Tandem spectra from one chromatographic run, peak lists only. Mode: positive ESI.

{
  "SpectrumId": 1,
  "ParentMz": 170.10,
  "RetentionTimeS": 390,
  "mz_array": [60.9976, 70.9261, 72.0454, 81.0712, 83.0865, 89.0719, 92.0502, 114.9622, 126.0923, 170.0970],
  "intensity_array": [1.8, 1.9, 36.5, 2.2, 9.6, 77.0, 2.8, 2.3, 2.7, 100.0]
}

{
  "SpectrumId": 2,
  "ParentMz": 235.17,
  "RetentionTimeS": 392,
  "mz_array": [57.0709, 144.9935, 179.1081, 235.1699],
  "intensity_array": [2.2, 14.6, 3.3, 100.0]
}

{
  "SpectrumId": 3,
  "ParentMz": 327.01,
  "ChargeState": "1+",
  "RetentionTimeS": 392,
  "mz_array": [78.1071, 81.0479, 98.9850, 126.9640, 174.9926, 251.0007],
  "intensity_array": [2.4, 2.0, 100.0, 2.8, 41.3, 15.0]
}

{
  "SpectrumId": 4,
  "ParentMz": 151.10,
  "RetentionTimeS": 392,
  "mz_array": [58.0663, 59.0742, 69.0546, 89.0606],
  "intensity_array": [75.0, 100.0, 10.1, 45.3]
}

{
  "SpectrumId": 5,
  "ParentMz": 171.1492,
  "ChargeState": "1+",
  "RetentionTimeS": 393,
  "mz_array": [55.0554, 72.0454, 83.0866, 89.0719, 171.1499],
  "intensity_array": [1.3, 26.8, 7.2, 54.5, 100.0]
}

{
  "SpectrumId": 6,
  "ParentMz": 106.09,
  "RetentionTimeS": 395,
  "mz_array": [58.0662, 88.0766, 89.0844, 106.0870],
  "intensity_array": [86.2, 8.9, 13.9, 100.0]
}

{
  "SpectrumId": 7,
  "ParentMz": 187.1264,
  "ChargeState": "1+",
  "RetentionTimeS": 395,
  "mz_array": [83.0866, 88.0225, 104.9928, 105.0486, 130.9394, 142.0694, 187.1271],
  "intensity_array": [13.5, 95.1, 2.5, 5.9, 3.0, 6.1, 100.0]
}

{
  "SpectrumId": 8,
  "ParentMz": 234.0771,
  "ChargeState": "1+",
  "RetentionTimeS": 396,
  "mz_array": [52.9957, 112.0740, 144.9935, 234.0776],
  "intensity_array": [4.9, 25.0, 98.3, 100.0]
}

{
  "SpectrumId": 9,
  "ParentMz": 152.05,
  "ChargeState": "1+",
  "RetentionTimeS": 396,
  "mz_array": [58.0663, 59.0742, 106.8483, 134.0604, 147.9654, 152.0479],
  "intensity_array": [15.1, 15.1, 1.5, 6.1, 1.5, 100.0]
}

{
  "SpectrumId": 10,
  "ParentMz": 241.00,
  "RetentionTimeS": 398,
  "mz_array": [213.9932, 223.9776, 232.0040],
  "intensity_array": [100.0, 63.6, 82.8]
}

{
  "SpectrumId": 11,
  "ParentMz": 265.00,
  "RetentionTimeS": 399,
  "mz_array": [223.9774, 241.9880, 256.0037],
  "intensity_array": [40.6, 100.0, 34.1]
}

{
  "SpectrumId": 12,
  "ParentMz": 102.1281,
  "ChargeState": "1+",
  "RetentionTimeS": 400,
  "mz_array": [58.0662, 59.0614, 60.0455, 60.0648, 72.0818, 74.0974, 102.1285],
  "intensity_array": [4.8, 16.2, 0.9, 0.9, 1.9, 12.0, 100.0]
}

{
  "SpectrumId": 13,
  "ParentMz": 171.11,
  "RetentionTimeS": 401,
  "mz_array": [72.0454, 83.0865, 89.0719, 111.0556, 114.0922, 126.0918, 171.1136],
  "intensity_array": [50.9, 9.7, 100.0, 2.0, 2.9, 2.3, 23.8]
}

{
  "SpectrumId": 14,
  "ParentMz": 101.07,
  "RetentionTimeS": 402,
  "mz_array": [58.0662, 59.0615, 60.0455, 74.0975, 101.0718],
  "intensity_array": [4.7, 100.0, 5.9, 16.7, 6.0]
}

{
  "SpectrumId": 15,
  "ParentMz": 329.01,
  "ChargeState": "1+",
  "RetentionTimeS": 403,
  "mz_array": [73.0075, 80.8829, 98.9850, 153.0796, 174.9932, 176.9901, 200.0066, 251.0012, 252.9980],
  "intensity_array": [3.0, 2.6, 100.0, 2.8, 35.9, 20.2, 3.0, 3.9, 16.0]
}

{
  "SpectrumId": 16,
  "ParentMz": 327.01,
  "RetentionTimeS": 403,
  "mz_array": [66.9155, 98.9851, 132.8913, 155.0191, 174.9929, 251.0006],
  "intensity_array": [3.2, 100.0, 3.5, 3.1, 59.7, 25.4]
}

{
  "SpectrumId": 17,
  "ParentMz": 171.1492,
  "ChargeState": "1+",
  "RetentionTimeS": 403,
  "mz_array": [72.0455, 83.0865, 89.0719, 114.9620, 126.0921, 142.0869, 154.0863, 171.1499],
  "intensity_array": [24.9, 7.5, 54.8, 1.1, 3.1, 1.6, 1.2, 100.0]
}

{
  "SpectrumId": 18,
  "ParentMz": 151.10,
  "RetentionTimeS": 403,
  "mz_array": [58.0663, 59.0741, 69.9757, 89.0608, 122.0323, 134.0604],
  "intensity_array": [76.3, 100.0, 10.9, 30.7, 15.2, 48.2]
}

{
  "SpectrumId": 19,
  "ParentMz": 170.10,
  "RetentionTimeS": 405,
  "mz_array": [55.0553, 72.0454, 83.0864, 84.0454, 89.0719, 93.0584, 114.9621, 170.0970],
  "intensity_array": [1.7, 29.1, 8.9, 7.2, 62.5, 2.5, 2.8, 100.0]
}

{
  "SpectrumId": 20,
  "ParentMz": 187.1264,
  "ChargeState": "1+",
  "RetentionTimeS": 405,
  "mz_array": [83.0865, 88.0225, 104.9935, 130.9397, 142.0689, 170.0819, 187.1271],
  "intensity_array": [13.7, 96.6, 2.0, 2.1, 3.5, 8.3, 100.0]
}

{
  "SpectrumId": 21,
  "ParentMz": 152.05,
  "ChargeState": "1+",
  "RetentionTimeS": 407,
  "mz_array": [53.0328, 58.0662, 59.0741, 87.8916, 89.0606, 94.9072, 134.0607, 152.0479],
  "intensity_array": [1.3, 11.5, 18.3, 1.3, 1.9, 1.4, 1.6, 100.0]
}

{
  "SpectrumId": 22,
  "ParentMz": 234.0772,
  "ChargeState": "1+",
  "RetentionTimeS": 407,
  "mz_array": [88.0222, 112.0742, 122.0169, 144.9937, 230.1067, 234.0774],
  "intensity_array": [7.6, 25.9, 5.4, 83.0, 5.7, 100.0]
}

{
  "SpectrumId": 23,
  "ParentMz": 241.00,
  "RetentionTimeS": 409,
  "mz_array": [209.7598, 213.9931, 223.9782, 232.0042],
  "intensity_array": [4.6, 100.0, 65.8, 74.1]
}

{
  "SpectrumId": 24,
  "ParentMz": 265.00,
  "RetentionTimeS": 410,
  "mz_array": [196.9668, 223.9776, 241.9883, 256.0040],
  "intensity_array": [2.7, 43.5, 100.0, 32.3]
}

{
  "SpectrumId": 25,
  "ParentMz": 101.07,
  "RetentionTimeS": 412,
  "mz_array": [58.0662, 59.0615, 60.0454, 72.0818, 74.0974, 83.0864, 101.0718],
  "intensity_array": [9.5, 100.0, 5.1, 4.9, 30.0, 2.1, 5.0]
}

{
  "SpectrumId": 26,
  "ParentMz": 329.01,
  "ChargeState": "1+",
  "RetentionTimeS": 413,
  "mz_array": [79.8745, 88.0766, 98.9850, 141.8172, 174.9928, 176.9898, 252.9971, 264.2108],
  "intensity_array": [3.6, 3.2, 100.0, 3.6, 38.7, 14.5, 7.0, 4.1]
}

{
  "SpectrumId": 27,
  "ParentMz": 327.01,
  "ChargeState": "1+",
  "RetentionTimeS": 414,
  "mz_array": [67.0668, 88.0766, 98.9850, 110.1275, 139.9048, 174.9929, 211.1449, 229.1563, 250.8978, 251.0008, 271.7754, 279.7643],
  "intensity_array": [2.6, 3.7, 100.0, 3.0, 2.6, 52.1, 3.3, 3.5, 2.8, 20.5, 3.1, 2.8]
}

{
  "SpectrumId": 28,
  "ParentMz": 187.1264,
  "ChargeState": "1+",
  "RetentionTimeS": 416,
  "mz_array": [83.0865, 88.0225, 104.9929, 105.0486, 130.9389, 142.0689, 170.0812, 187.1271],
  "intensity_array": [10.6, 100.0, 2.5, 3.3, 2.1, 6.8, 10.2, 97.6]
}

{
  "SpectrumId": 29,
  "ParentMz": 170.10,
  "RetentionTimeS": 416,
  "mz_array": [72.0454, 83.0867, 84.0454, 89.0719, 114.9619, 124.0766, 125.1079, 142.0872, 170.0971],
  "intensity_array": [40.8, 7.5, 9.8, 81.2, 2.2, 3.5, 10.0, 3.2, 100.0]
}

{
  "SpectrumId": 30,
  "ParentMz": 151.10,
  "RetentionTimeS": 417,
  "mz_array": [58.0662, 59.0740, 89.0606, 122.0322, 134.0608],
  "intensity_array": [72.4, 100.0, 54.0, 13.5, 24.9]
}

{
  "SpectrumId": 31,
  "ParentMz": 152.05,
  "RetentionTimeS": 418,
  "mz_array": [58.0663, 59.0741, 80.9918, 82.9657, 134.0609, 152.0479],
  "intensity_array": [11.7, 19.2, 1.5, 1.5, 1.7, 100.0]
}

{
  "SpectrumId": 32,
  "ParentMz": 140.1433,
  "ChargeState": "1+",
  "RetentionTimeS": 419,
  "mz_array": [58.0663, 74.0975, 98.9764, 116.9731, 116.9866, 134.9969, 140.1438],
  "intensity_array": [100.0, 8.5, 10.4, 3.2, 12.2, 12.5, 26.0]
}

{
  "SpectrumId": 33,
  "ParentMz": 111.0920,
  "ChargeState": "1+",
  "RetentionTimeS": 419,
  "mz_array": [53.0394, 55.0553, 67.9629, 69.0709, 70.0661, 83.0614, 111.0924],
  "intensity_array": [1.2, 4.9, 1.1, 19.1, 1.4, 13.2, 100.0]
}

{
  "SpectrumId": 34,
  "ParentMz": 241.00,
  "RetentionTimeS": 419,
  "mz_array": [134.1154, 175.9865, 213.9932, 223.9776, 232.0042],
  "intensity_array": [4.9, 4.6, 100.0, 69.1, 78.3]
}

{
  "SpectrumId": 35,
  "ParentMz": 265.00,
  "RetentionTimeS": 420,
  "mz_array": [196.9669, 223.9777, 241.9884, 256.0041],
  "intensity_array": [2.4, 40.9, 100.0, 30.6]
}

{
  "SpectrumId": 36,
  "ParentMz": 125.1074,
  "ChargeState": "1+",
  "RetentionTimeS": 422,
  "mz_array": [52.9203, 84.0817, 96.0690, 111.0213, 125.1080],
  "intensity_array": [1.3, 2.9, 1.8, 16.4, 100.0]
}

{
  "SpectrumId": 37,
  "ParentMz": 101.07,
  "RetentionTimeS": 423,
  "mz_array": [58.0662, 59.0615, 60.0455, 72.0818, 74.0974, 83.0864, 101.0718],
  "intensity_array": [21.0, 100.0, 5.6, 10.8, 74.9, 2.6, 5.8]
}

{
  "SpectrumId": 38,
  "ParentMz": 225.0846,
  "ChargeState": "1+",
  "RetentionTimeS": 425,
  "mz_array": [58.0512, 112.0375, 120.0453, 154.0482, 225.0857],
  "intensity_array": [4.6, 7.3, 6.4, 12.0, 100.0]
}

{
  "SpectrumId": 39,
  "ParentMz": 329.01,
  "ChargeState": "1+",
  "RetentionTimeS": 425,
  "mz_array": [98.9850, 119.9510, 174.9927, 176.9899, 217.1190, 245.9143, 245.9417, 251.0048, 252.9976],
  "intensity_array": [100.0, 2.9, 42.5, 15.7, 4.7, 3.2, 3.3, 3.3, 13.7]
}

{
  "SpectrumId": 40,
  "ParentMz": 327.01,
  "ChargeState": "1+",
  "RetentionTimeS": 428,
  "mz_array": [70.0661, 80.0544, 88.0761, 98.9850, 127.8787, 174.9930, 194.0835, 211.1442, 221.8529, 251.0012],
  "intensity_array": [3.6, 2.7, 2.8, 100.0, 2.8, 44.5, 2.5, 6.4, 3.2, 15.6]
}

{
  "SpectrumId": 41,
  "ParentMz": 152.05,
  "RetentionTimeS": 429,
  "mz_array": [58.0662, 59.0741, 89.0606, 134.0604, 152.0479],
  "intensity_array": [15.2, 21.7, 1.6, 2.2, 100.0]
}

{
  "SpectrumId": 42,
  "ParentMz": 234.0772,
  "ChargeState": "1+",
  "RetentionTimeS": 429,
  "mz_array": [80.8857, 88.0225, 112.0739, 119.0140, 120.1083, 127.0719, 144.9936, 234.0780],
  "intensity_array": [5.3, 8.6, 22.7, 6.2, 6.5, 5.2, 100.0, 96.8]
}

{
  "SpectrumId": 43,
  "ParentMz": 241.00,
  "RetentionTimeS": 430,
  "mz_array": [60.0454, 85.1177, 213.9933, 223.9776, 232.0040],
  "intensity_array": [4.5, 2.7, 100.0, 46.7, 71.5]
}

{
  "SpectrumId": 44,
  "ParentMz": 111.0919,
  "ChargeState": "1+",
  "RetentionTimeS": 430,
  "mz_array": [55.0553, 69.0709, 70.0664, 83.0614, 83.0866, 94.9317, 96.0693, 111.0924],
  "intensity_array": [5.9, 16.6, 3.0, 12.1, 1.2, 1.2, 1.3, 100.0]
}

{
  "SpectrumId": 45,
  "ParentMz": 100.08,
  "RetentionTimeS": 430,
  "mz_array": [55.0553, 59.0615, 60.0456, 83.0865, 100.0765],
  "intensity_array": [5.0, 100.0, 5.5, 11.5, 49.7]
}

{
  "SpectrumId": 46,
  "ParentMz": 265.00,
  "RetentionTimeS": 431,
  "mz_array": [196.9666, 223.9777, 241.9884, 256.0041],
  "intensity_array": [2.2, 41.8, 100.0, 34.9]
}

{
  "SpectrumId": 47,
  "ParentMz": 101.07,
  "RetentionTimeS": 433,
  "mz_array": [58.0662, 59.0615, 60.0455, 72.0818, 74.0974, 83.0864, 101.0718],
  "intensity_array": [11.8, 100.0, 4.6, 7.1, 40.4, 3.2, 6.0]
}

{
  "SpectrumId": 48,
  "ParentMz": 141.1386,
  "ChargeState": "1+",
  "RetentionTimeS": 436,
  "mz_array": [53.0674, 58.0663, 59.0615, 60.0455, 60.0820, 71.0504, 83.0865, 86.0494, 141.1392],
  "intensity_array": [2.0, 11.7, 30.4, 20.2, 2.7, 2.3, 4.8, 2.5, 100.0]
}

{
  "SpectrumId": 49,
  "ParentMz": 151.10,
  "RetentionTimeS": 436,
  "mz_array": [58.0663, 59.0741, 75.9986, 76.0352, 89.0607, 105.1153, 119.9387, 122.0323, 129.1706],
  "intensity_array": [74.4, 100.0, 10.0, 11.2, 31.2, 12.2, 12.3, 13.6, 12.4]
}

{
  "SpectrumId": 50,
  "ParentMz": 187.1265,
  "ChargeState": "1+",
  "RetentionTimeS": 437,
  "mz_array": [83.0866, 88.0225, 104.9931, 130.9392, 142.0694, 187.1273],
  "intensity_array": [14.2, 96.1, 5.5, 5.7, 2.5, 100.0]
}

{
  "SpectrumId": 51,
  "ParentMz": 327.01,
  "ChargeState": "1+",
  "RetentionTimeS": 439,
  "mz_array": [70.0662, 88.0771, 98.9850, 174.9931, 212.8732, 235.7829, 251.0013],
  "intensity_array": [2.8, 3.1, 100.0, 42.9, 2.8, 2.7, 18.5]
}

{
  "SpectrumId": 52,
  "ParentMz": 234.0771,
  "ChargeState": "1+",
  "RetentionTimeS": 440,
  "mz_array": [62.9138, 86.0617, 108.9834, 112.0739, 144.9937, 152.9129, 212.8848, 234.0776],
  "intensity_array": [3.9, 4.2, 4.9, 24.1, 96.1, 5.1, 4.6, 100.0]
}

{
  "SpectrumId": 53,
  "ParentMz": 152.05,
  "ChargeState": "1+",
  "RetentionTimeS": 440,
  "mz_array": [58.0663, 59.0741, 60.0654, 89.0607, 95.0861, 138.8846, 152.0480],
  "intensity_array": [14.2, 22.0, 1.6, 2.4, 1.7, 1.6, 100.0]
}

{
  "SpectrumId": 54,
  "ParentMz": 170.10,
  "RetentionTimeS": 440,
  "mz_array": [72.0454, 83.0866, 89.0719, 124.0761, 125.1083, 126.0919, 142.0867, 170.0972],
  "intensity_array": [36.8, 8.8, 82.1, 2.1, 9.8, 3.8, 2.6, 100.0]
}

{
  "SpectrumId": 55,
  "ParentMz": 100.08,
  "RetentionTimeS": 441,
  "mz_array": [55.0554, 59.0615, 60.0455, 83.0865, 100.0766],
  "intensity_array": [6.0, 100.0, 4.9, 11.0, 48.0]
}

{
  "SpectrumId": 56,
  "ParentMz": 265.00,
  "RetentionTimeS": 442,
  "mz_array": [223.9777, 241.9884, 256.0039],
  "intensity_array": [38.3, 100.0, 32.0]
}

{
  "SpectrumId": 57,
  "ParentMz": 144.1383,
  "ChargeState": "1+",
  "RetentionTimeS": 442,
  "mz_array": [55.0554, 62.0612, 62.9301, 83.0866, 103.9565, 121.9668, 144.1390],
  "intensity_array": [16.7, 100.0, 4.8, 18.3, 2.4, 53.2, 13.9]
}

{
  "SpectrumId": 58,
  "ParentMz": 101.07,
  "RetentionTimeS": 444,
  "mz_array": [55.0554, 56.0588, 57.0711, 58.0663, 59.0615, 60.0454, 72.0819, 74.0975, 83.0865, 84.0819, 84.0898, 101.0719],
  "intensity_array": [39.1, 4.7, 3.2, 8.4, 66.2, 3.8, 3.4, 23.7, 100.0, 8.6, 14.5, 4.4]
}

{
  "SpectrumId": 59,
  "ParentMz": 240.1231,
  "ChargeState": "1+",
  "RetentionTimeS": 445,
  "mz_array": [56.0506, 60.0455, 74.0610, 90.0559, 121.0655, 161.0607, 213.9928, 222.1132, 223.9787, 232.0042, 240.1238],
  "intensity_array": [2.3, 100.0, 2.4, 9.2, 5.2, 3.7, 6.7, 2.6, 2.1, 3.6, 15.8]
}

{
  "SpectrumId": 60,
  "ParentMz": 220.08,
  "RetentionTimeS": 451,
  "mz_array": [54.0475, 62.9828, 102.1383, 138.0896, 205.1597, 220.0783],
  "intensity_array": [0.8, 2.3, 1.1, 1.1, 4.5, 100.0]
}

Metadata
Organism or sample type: Mesorhizobium_sp
Instrument: Q Exactive
Preparation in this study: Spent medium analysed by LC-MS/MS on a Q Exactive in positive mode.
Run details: method: Q Exactive, positive mode, LC-MS/MS; material: spent medium; treatment: bacterial isolate incubation in plant exudates; strain: URHA0056
Data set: Avena isolates exudates uptake
Accession: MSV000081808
